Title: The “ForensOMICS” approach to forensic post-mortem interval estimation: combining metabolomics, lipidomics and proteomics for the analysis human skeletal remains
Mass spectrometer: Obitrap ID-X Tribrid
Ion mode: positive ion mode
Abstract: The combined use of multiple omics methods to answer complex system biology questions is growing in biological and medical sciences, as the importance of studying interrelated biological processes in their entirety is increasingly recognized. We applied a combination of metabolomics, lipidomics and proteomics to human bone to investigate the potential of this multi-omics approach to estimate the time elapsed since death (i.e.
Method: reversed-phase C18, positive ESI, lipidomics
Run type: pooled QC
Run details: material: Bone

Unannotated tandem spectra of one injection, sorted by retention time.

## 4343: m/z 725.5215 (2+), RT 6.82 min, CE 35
mz,intensity
133.086,999
134.089,95
144.723,73
146.094,69
173.462,843
177.112,576
221.138,320
232.691,74
280.249,93
327.202,79
341.342,84
355.385,80
413.014,87
448.535,77
570.596,93
600.954,90
659.957,82
672.904,92
691.166,82
848.685,93
1093.671,90
1127.016,83

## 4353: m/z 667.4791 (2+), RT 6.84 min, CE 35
mz,intensity
128.624,56
133.086,886
134.088,80
136.465,59
155.625,61
173.461,999
177.112,605
199.125,171
221.138,265
295.953,86
313.310,89
368.935,80
497.876,85
659.466,104
696.436,107
787.863,95
811.487,87
990.782,98
1052.779,98
1081.460,107

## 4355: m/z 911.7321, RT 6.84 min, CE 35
mz,intensity
93.069,617
95.085,945
108.851,536
109.101,900
129.038,602
151.890,869
221.819,999
234.962,830
244.259,804
298.109,967
357.198,919
394.832,898
493.390,919
826.403,986

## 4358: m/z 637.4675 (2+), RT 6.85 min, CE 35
mz,intensity
117.091,79
131.070,69
133.086,999
160.271,70
171.906,66
173.462,736
177.112,448
189.455,72
221.138,125
248.042,74
265.165,123
288.667,62
341.342,111
363.730,70
371.227,74
385.368,113
397.242,100
417.964,74
556.895,100
564.934,80
855.514,114
1080.793,99

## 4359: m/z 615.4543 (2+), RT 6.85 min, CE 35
mz,intensity
117.091,129
133.086,999
173.455,385
173.464,615
177.112,528
199.125,214
221.138,366
243.151,122
265.165,95
309.191,114
341.340,106
353.216,101
480.801,139
512.239,93
606.940,107
607.442,114
679.410,106
696.440,101
740.462,149
932.689,99
992.739,135
993.747,99

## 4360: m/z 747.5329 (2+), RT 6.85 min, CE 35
mz,intensity
131.070,78
133.086,992
140.908,53
173.460,999
177.112,311
185.148,59
187.456,55
190.667,59
197.303,62
212.425,60
218.773,69
221.138,196
229.651,161
278.566,75
296.488,78
359.433,65
478.853,78
698.206,83
747.537,146
1035.451,78
1212.877,87

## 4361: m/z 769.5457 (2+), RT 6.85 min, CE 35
mz,intensity
131.070,58
133.086,999
173.455,292
173.465,323
177.112,526
217.780,71
221.138,281
225.838,58
341.342,146
348.397,61
353.217,70
385.369,61
586.636,80
753.099,58
761.530,108
769.546,277
1062.993,76
1168.849,85
1205.245,66
1213.870,87
1257.897,67
1344.953,82

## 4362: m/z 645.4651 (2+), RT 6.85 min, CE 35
mz,intensity
117.091,153
133.086,999
147.343,90
147.354,184
147.364,150
147.374,92
173.456,248
173.465,175
177.112,542
199.125,150
221.138,295
243.151,107
313.310,111
341.777,99
353.217,102
357.338,84
636.948,92
828.513,85
960.598,112
964.714,149
965.713,85
1008.746,99

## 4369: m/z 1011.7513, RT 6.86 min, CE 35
mz,intensity
129.965,153
133.086,621
133.091,140
139.902,155
144.072,119
176.813,205
406.938,186
514.656,191
1011.736,999

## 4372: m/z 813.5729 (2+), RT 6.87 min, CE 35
mz,intensity
173.454,403
173.464,858
175.096,179
177.112,999
199.124,172
221.138,626
243.152,195
283.175,187
309.191,158
341.342,374
353.217,184
356.293,153
385.368,170
515.371,143
641.508,150
805.558,286
1005.621,132
1092.672,154
1136.699,140
1213.870,127
1301.935,125
1345.958,190

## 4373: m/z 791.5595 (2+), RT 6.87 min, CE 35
mz,intensity
133.086,999
134.089,84
147.360,106
161.117,85
173.454,68
173.464,158
175.096,86
177.112,541
199.125,133
221.138,213
265.165,90
341.342,159
353.217,94
355.792,93
385.368,106
774.562,77
791.563,285
1213.879,69
1257.907,73
1301.925,72
1345.952,85
1389.987,70

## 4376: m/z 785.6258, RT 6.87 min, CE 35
mz,intensity
86.096,59
89.060,33
125.000,49
184.073,999
185.077,123
494.392,43
529.351,39
613.478,39
727.573,34

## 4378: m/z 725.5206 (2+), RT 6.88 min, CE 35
mz,intensity
133.086,999
134.089,81
173.460,503
175.096,78
177.112,478
178.115,70
199.125,92
221.138,297
229.652,68
243.151,74
265.165,81
341.342,172
353.218,106
385.368,94
717.509,93
725.515,91
872.538,77
1004.618,84
1049.649,61
1124.822,105
1256.904,66
1257.893,60

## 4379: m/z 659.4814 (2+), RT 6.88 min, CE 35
mz,intensity
117.091,163
133.086,999
161.117,70
173.455,236
173.465,222
177.112,469
221.138,242
283.175,73
309.190,89
341.342,193
353.217,134
385.369,110
642.486,79
651.467,116
740.464,68
784.485,120
828.513,69
960.591,90
993.747,70
1081.804,110
1124.816,97
1125.819,72

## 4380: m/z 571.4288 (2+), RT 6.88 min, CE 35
mz,intensity
117.091,103
133.086,999
147.357,194
147.367,105
147.377,104
173.455,166
173.464,259
177.112,510
199.125,143
221.138,290
265.165,87
341.341,90
371.228,77
372.231,85
428.261,165
428.765,86
554.432,119
591.357,91
652.408,86
679.409,81
740.461,127
905.692,85

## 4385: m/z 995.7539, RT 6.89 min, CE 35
mz,intensity
102.911,290
107.922,311
109.101,409
133.085,999
214.016,465
278.782,538
333.265,559
362.063,533
371.362,487
379.014,545
494.390,585
799.597,636

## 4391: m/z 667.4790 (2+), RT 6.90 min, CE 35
mz,intensity
133.086,999
147.346,88
147.356,163
147.366,91
173.459,400
177.112,557
199.125,188
221.138,318
283.175,71
313.310,200
353.218,66
357.337,137
659.465,95
667.479,88
767.459,84
811.491,66
916.567,98
960.590,85
1052.769,80
1097.793,80
1141.818,90
1185.847,66

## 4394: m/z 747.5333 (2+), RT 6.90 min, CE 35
mz,intensity
131.070,90
133.086,999
134.089,72
173.459,419
177.112,509
199.125,145
221.138,258
265.165,63
297.315,70
309.190,85
341.341,118
353.217,86
385.368,129
739.523,132
960.594,82
961.591,64
1004.621,65
1048.640,66
1081.800,67
1124.813,80
1125.819,88
1213.874,96

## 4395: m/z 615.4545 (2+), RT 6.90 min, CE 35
mz,intensity
117.091,119
131.070,71
133.086,999
134.089,92
173.457,659
173.467,151
175.097,70
177.112,400
199.125,180
221.138,258
265.163,95
309.190,105
341.341,73
371.961,74
472.283,81
598.461,136
606.944,64
696.440,90
784.482,83
828.514,101
852.298,67
1037.775,82

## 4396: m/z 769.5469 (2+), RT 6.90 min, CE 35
mz,intensity
131.070,77
133.086,999
134.089,91
173.460,542
177.112,505
221.138,296
265.164,76
341.342,193
353.218,131
385.369,114
397.243,85
642.446,72
660.452,124
761.029,104
761.534,84
769.549,204
960.596,75
1004.617,84
1037.770,72
1213.865,79
1256.891,78
1257.902,95

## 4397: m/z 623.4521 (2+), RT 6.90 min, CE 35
mz,intensity
117.091,148
133.086,999
173.453,93
173.462,506
177.112,473
199.125,104
221.138,278
229.651,87
243.151,78
265.164,127
309.191,112
313.310,126
357.336,79
397.244,87
578.571,81
623.451,94
784.487,97
876.659,78
920.686,90
964.711,100
1008.732,120
1053.765,77

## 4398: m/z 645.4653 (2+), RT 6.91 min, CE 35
mz,intensity
117.091,161
131.070,74
133.086,999
134.089,77
147.347,70
147.357,136
147.367,85
173.457,202
173.466,98
177.112,534
199.125,101
221.138,239
243.151,79
283.174,68
313.309,140
357.336,78
460.284,60
637.456,71
740.464,71
784.486,68
872.539,78
1052.769,77

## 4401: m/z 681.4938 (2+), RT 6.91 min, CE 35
mz,intensity
133.086,999
149.531,140
153.702,131
153.724,153
159.576,173
162.808,131
162.844,136
173.455,918
173.465,992
173.842,130
177.112,636
183.130,168
214.281,158
221.137,173
240.450,181
241.335,178
300.194,167
337.468,207
380.973,183
385.368,218
740.466,206
742.973,211

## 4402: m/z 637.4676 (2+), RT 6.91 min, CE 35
mz,intensity
116.790,63
117.091,155
120.671,55
127.041,68
131.070,72
133.086,999
142.604,66
173.456,567
173.465,445
177.112,510
199.125,97
221.138,139
264.474,84
341.341,138
347.162,89
461.401,95
670.578,109

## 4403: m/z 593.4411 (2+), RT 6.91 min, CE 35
mz,intensity
113.750,63
122.720,63
133.086,535
139.456,59
140.808,63
173.460,999
177.112,283
210.129,71
221.138,107
226.377,70
239.151,70
261.119,81
264.110,80
286.422,73
326.857,74
329.561,73
342.374,87
364.521,77
372.931,90
419.209,96
746.652,87
788.568,95

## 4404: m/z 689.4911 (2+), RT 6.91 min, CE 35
mz,intensity
133.086,999
161.080,118
166.516,145
173.455,611
173.465,600
177.112,701
199.125,153
219.766,121
221.138,446
265.163,175
303.088,125
313.310,277
357.337,155
393.936,135
451.157,136
504.307,155
674.625,129
916.563,213
917.576,147
1096.782,193
1140.819,150
1320.576,129

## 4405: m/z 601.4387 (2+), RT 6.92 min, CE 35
mz,intensity
117.091,133
133.086,999
134.089,100
147.321,111
147.340,93
147.350,145
147.360,276
147.370,93
173.460,645
177.112,405
199.125,146
221.138,274
243.151,186
313.310,169
353.219,113
416.256,172
584.446,126
639.200,98
649.245,104
812.488,94
872.542,99
1098.581,94

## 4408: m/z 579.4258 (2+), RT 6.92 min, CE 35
mz,intensity
117.091,150
133.086,999
173.459,794
175.096,90
177.112,585
178.115,82
187.075,75
199.125,137
221.138,267
243.151,137
265.164,105
283.175,143
309.190,123
313.310,91
327.206,88
570.912,113
606.117,103
645.898,94
921.689,145
964.710,93
1071.478,102
1147.235,89

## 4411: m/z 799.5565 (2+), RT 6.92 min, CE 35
mz,intensity
133.086,999
147.361,122
173.462,248
177.112,429
221.138,259
243.150,113
265.164,80
283.175,90
313.310,129
353.216,87
357.336,90
383.330,87
467.373,203
468.377,391
491.373,127
492.377,217
508.370,161
576.506,173
753.561,145
791.544,106
1048.646,117
1273.894,79

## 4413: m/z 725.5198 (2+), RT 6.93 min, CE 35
mz,intensity
133.086,999
173.461,676
175.096,86
177.112,420
199.125,90
207.639,78
221.138,251
297.316,69
341.340,98
385.368,125
397.245,107
503.193,66
618.199,66
677.287,73
717.506,78
725.521,109
872.532,77
916.564,91
931.981,71
1169.854,82
1213.876,106
1321.267,73

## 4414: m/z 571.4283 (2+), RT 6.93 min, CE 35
mz,intensity
117.091,80
131.070,73
133.086,999
173.459,676
175.096,101
177.112,431
190.613,61
199.125,131
221.138,205
243.152,98
260.872,62
341.342,73
371.227,77
398.881,64
428.262,142
428.762,75
497.195,65
554.435,119
635.382,81
679.413,123
715.322,74
949.477,86

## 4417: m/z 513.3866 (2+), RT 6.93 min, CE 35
mz,intensity
102.067,89
117.091,84
133.086,999
173.455,256
173.464,488
177.112,400
199.125,191
221.138,246
313.310,58
327.201,149
328.205,191
353.216,66
384.236,96
384.739,77
496.393,132
503.307,112
547.333,139
564.355,77
591.358,104
635.381,68
696.436,73
876.664,64

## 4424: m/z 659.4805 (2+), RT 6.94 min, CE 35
mz,intensity
133.086,999
147.315,204
147.324,203
147.334,187
147.343,297
147.352,539
147.363,641
147.372,247
147.382,231
147.500,203
155.850,219
173.457,913
173.466,455
177.112,858
186.227,201
221.137,251
243.153,220
265.164,231
309.191,242
385.369,294
390.322,188
452.416,206

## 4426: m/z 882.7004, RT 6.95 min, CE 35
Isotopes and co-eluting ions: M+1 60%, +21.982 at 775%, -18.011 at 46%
mz,intensity
95.085,511
102.941,284
109.101,434
125.124,305
133.086,434
154.128,471
227.200,999
247.720,577
364.373,537
369.396,438
402.827,456
407.295,511
421.476,480
440.175,542
493.391,748
681.933,471

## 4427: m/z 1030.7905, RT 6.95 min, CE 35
mz,intensity
133.955,182
167.078,264
335.362,249
396.870,326
454.445,274
1030.791,999

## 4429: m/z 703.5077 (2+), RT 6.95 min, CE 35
mz,intensity
133.086,999
161.117,87
173.457,800
173.467,212
177.112,579
184.073,523
199.125,150
221.127,82
221.138,340
221.640,112
310.874,73
340.851,78
341.341,134
342.343,87
389.092,69
397.141,74
703.509,137
960.595,113
1080.802,84
1124.817,100
1142.281,91
1213.876,88

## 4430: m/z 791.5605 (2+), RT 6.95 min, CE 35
mz,intensity
133.086,999
147.344,79
147.355,142
147.365,89
173.463,292
175.096,88
177.112,473
199.125,92
221.138,209
229.651,80
341.341,139
353.218,97
385.369,90
774.566,72
783.551,122
872.547,78
960.595,68
1005.625,78
1181.730,81
1212.878,81
1256.905,81
1300.918,73

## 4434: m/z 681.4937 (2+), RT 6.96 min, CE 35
mz,intensity
128.270,77
131.070,87
133.086,948
143.640,80
164.011,84
164.677,87
173.458,999
177.112,356
184.778,78
190.108,89
208.139,90
221.138,101
223.973,80
228.902,97
237.286,91
268.349,79
438.717,103
454.224,97
614.232,87
661.420,109
1076.083,93
1333.080,92

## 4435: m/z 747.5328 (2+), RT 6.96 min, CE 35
mz,intensity
133.086,488
141.091,56
148.942,57
156.114,69
156.178,67
163.947,58
169.915,67
171.864,63
173.459,999
177.112,265
184.073,311
199.125,63
218.093,79
221.138,83
250.687,70
293.384,69
337.892,83
381.890,76
385.367,99
483.077,73
634.379,77
1297.859,97

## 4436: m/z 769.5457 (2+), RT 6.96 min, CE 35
mz,intensity
133.086,444
139.594,87
146.285,81
160.680,74
167.920,84
173.459,999
177.112,249
201.238,89
221.138,224
257.592,87
331.095,90
384.701,91
615.996,98
693.374,97
898.814,94
999.262,101
1077.950,105
1465.688,125

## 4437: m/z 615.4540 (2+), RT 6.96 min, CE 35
mz,intensity
133.086,976
133.090,177
147.338,162
147.347,225
147.357,480
147.367,276
147.376,201
149.435,177
157.231,195
173.457,999
173.466,311
177.111,398
232.343,205
260.768,173
272.265,175
278.138,158
297.790,159
318.595,164
547.200,193
715.064,179
771.885,184
1225.168,216

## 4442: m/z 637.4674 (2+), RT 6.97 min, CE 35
mz,intensity
116.289,75
117.091,174
133.086,999
134.089,91
138.725,92
165.283,101
173.455,697
173.465,719
177.112,383
190.202,110
193.021,105
221.138,226
244.258,110
246.952,105
277.610,118
472.396,155
696.178,120
884.385,130

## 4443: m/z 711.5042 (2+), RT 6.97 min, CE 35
mz,intensity
133.086,999
147.316,94
147.335,144
147.346,126
147.356,299
147.366,175
147.375,116
147.385,137
155.099,122
173.462,709
177.112,481
199.125,126
221.138,140
309.190,156
313.310,182
353.216,115
357.336,187
399.743,113
423.508,103
468.281,99
491.857,109
872.538,145

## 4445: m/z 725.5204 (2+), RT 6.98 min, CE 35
mz,intensity
133.086,999
134.089,78
161.117,75
173.454,129
173.464,364
177.112,542
199.125,144
207.639,73
221.138,372
265.165,86
283.175,78
297.316,85
341.341,205
342.345,71
353.217,72
385.369,182
717.509,84
725.520,119
872.542,106
960.593,97
1169.861,75
1213.882,86

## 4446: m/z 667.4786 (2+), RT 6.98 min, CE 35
mz,intensity
131.070,71
133.086,999
134.089,58
173.462,355
177.112,511
199.125,129
221.138,278
243.151,60
265.164,61
283.175,78
313.310,188
327.202,61
353.217,72
357.336,124
659.467,88
767.465,57
920.686,57
960.593,61
1052.760,63
1096.788,99
1140.829,62
1185.840,57

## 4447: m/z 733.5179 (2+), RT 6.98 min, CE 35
mz,intensity
131.070,78
133.086,999
134.089,93
161.117,92
173.460,498
177.112,483
184.073,146
199.125,68
221.138,280
265.164,82
283.174,79
309.190,75
313.309,80
353.217,80
357.337,97
463.305,68
725.504,88
726.008,107
961.599,92
1049.652,67
1093.680,69
1185.852,87

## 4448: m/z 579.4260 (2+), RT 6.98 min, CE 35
mz,intensity
117.091,130
133.086,999
134.089,80
173.456,279
173.465,227
177.112,498
199.125,91
221.138,210
313.310,135
353.218,81
357.337,100
450.274,136
450.777,74
458.789,81
570.914,75
635.383,83
679.407,83
696.433,91
723.442,95
740.462,93
828.511,74
965.717,70

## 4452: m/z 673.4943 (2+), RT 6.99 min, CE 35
mz,intensity
133.086,528
134.089,90
139.501,80
161.259,78
173.457,999
173.466,278
177.112,106
182.630,80
182.717,83
221.137,131
251.770,88
397.992,115
408.165,110
459.278,205
460.284,246
510.424,116
650.114,99
692.623,95
711.703,106
853.337,118
1300.924,220
1301.930,319

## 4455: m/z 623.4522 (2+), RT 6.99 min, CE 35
mz,intensity
117.091,152
133.086,999
147.333,85
147.342,105
147.352,220
147.362,207
147.373,96
147.382,87
173.459,519
177.112,359
199.125,157
221.138,265
243.151,144
313.309,133
416.221,87
504.271,91
578.572,96
667.840,83
740.463,116
814.623,98
964.726,83
1160.578,95

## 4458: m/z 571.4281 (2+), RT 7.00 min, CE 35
mz,intensity
117.091,153
133.086,999
173.458,695
173.467,125
177.112,549
199.125,147
221.138,316
265.164,99
309.190,109
341.342,105
353.216,117
371.229,135
372.230,101
385.368,142
428.261,173
456.519,92
554.433,183
652.414,106
725.126,92
740.464,140
860.654,112
948.716,122

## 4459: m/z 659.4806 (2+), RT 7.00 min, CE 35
mz,intensity
117.509,71
126.222,65
133.085,422
139.069,76
144.470,70
150.141,64
155.545,63
171.641,71
172.674,75
173.460,999
173.955,75
176.673,62
177.112,229
221.758,79
253.858,93
265.163,73
270.253,94
278.717,89
1040.208,93
1276.180,84

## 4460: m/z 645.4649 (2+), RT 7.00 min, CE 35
mz,intensity
117.091,90
130.863,62
133.086,584
138.722,60
159.329,62
173.197,72
173.458,999
177.112,255
180.183,60
191.018,73
199.125,86
221.138,146
226.227,71
243.151,91
265.164,101
301.752,72
412.152,70
520.576,89
586.244,86
679.413,92
922.562,83
1034.197,83

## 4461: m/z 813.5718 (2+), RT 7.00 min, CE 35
mz,intensity
141.678,119
150.996,115
155.910,135
173.454,473
173.464,999
177.112,570
221.138,284
259.075,151
276.874,171
325.945,164
335.865,145
341.342,182
356.354,162
479.805,186
641.508,286
969.653,175

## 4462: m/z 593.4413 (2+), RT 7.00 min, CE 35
mz,intensity
115.315,106
118.141,102
133.086,684
143.850,106
147.331,176
147.340,192
147.351,275
147.360,488
147.370,152
156.996,106
173.460,999
177.112,300
195.225,133
239.147,140
323.292,122
435.511,140
504.240,139
678.800,141
782.361,140
847.208,167
861.905,140
987.776,178

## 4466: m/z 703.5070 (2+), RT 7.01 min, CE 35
mz,intensity
133.086,999
155.099,84
173.457,597
173.467,145
177.112,539
184.073,319
199.125,143
221.138,220
265.165,130
341.342,201
353.216,96
385.368,190
686.513,87
694.991,93
695.496,134
828.512,94
872.538,105
916.559,98
960.592,113
1037.781,86
1168.854,115
1212.870,104

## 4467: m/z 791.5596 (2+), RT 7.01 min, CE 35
mz,intensity
133.086,999
161.117,78
173.459,610
177.112,584
199.125,114
221.138,213
243.151,76
265.165,119
283.174,68
309.191,84
327.201,57
341.341,139
353.217,70
385.367,94
774.565,63
783.546,115
960.594,75
1004.616,63
1005.622,91
1212.867,103
1301.922,60
1344.963,61

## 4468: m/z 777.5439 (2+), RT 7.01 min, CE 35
mz,intensity
131.069,116
133.086,999
134.089,87
147.338,79
147.348,80
147.358,187
147.368,86
147.378,77
173.454,77
173.463,330
175.096,82
177.112,481
221.138,183
313.310,154
769.030,83
769.534,176
960.594,81
1004.611,106
1045.577,80
1092.668,91
1272.892,100
1510.779,76

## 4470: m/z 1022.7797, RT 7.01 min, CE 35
mz,intensity
104.940,209
105.952,229
117.933,228
118.005,232
121.101,313
238.879,309
296.180,349
351.396,401
383.800,395
411.796,459
418.950,417
444.332,357
466.668,347
590.439,404
610.137,420
635.384,382
795.467,460
928.718,425
1022.774,999

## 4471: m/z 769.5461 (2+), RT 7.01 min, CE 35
mz,intensity
133.086,999
173.457,452
173.466,166
175.096,69
177.112,428
199.125,115
221.138,240
283.174,89
341.341,223
353.217,88
385.367,102
761.531,99
769.549,145
960.596,64
1092.667,83
1169.853,65
1180.709,69
1256.902,69
1257.903,67
1301.932,75
1345.945,70
1389.984,74

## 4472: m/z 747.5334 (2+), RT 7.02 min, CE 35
mz,intensity
133.086,999
173.456,493
173.466,305
177.112,559
184.073,306
199.125,135
221.138,308
229.652,110
243.151,145
265.164,179
309.190,151
341.342,222
353.217,216
385.369,149
535.452,93
739.522,192
916.569,93
1037.777,112
1048.644,109
1080.796,118
1168.856,132
1300.921,138

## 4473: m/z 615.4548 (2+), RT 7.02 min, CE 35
mz,intensity
117.091,167
133.086,932
134.089,140
147.158,64
154.297,69
173.458,999
175.096,86
177.112,545
178.116,73
199.033,65
221.138,252
221.640,97
286.423,87
341.342,114
342.345,154
418.955,84
522.021,91
850.673,95
949.715,112
993.746,170
1037.775,127
1081.793,89

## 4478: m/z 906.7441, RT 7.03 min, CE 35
mz,intensity
98.907,261
114.971,307
133.085,999
141.174,382
144.040,365
171.062,388
186.020,519
188.031,406
268.938,435
270.266,583
277.216,663
290.101,546
293.210,565
303.021,497
305.355,412
307.714,433
324.249,503
335.781,486
889.674,928

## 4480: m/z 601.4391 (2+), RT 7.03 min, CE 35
mz,intensity
117.091,110
133.086,999
134.089,130
147.350,74
147.360,123
173.461,290
177.112,460
178.115,76
199.125,143
199.626,95
221.138,162
239.148,68
243.151,72
309.190,82
313.310,86
357.336,67
417.260,76
593.930,70
741.466,71
877.666,70
965.713,107
1009.741,71
